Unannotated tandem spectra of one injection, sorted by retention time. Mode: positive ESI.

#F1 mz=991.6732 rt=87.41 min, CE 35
478.351: 36
496.379: 100
510.383: 10
599.300: 9

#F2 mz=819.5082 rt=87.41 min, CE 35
261.266: 11
335.262: 11
541.171: 27
563.243: 19
573.378: 26
591.339: 100
747.467: 8
765.441: 21
783.386: 25
801.469: 55

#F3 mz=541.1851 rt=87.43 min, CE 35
313.246: 54
338.329: 27
373.313: 24
406.484: 32
453.114: 25
496.226: 34
505.673: 31
507.119: 30
523.777: 100
524.637: 31

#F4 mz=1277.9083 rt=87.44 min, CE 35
478.412: 12
496.360: 42
497.555: 6
510.379: 7
782.460: 100
783.545: 41
796.402: 4
885.377: 12
886.359: 6
1219.542: 6

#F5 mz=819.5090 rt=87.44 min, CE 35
261.266: 12
313.251: 28
335.388: 18
541.409: 27
563.268: 26
573.338: 30
591.385: 100
747.335: 14
783.438: 21
801.385: 62

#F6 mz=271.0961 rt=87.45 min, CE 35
203.071: 10
204.006: 45
204.979: 100

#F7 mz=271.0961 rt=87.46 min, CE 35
203.022: 100

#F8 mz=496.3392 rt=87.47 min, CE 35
183.949: 34
478.358: 100

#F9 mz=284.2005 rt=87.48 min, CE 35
130.018: 23
156.038: 30
157.033: 100
158.084: 8
168.085: 6
185.234: 6
186.151: 10
199.117: 8
200.177: 14
256.230: 35

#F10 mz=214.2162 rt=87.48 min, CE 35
88.014: 14
144.032: 100
158.124: 6
172.093: 6

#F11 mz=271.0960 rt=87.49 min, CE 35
202.980: 100

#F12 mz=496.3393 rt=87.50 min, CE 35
184.021: 31
478.371: 100

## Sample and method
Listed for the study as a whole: Petroselinum crispum, blank sample
MS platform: LTQ-FT (Thermo Fisher Scientific)
Run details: cultivar: Paramount; treatment: greenhouse grown, 34S labeled; tissue: shoot; organism: Petroselinum crispum
Study: LC-MS analysis of parsley
Accession: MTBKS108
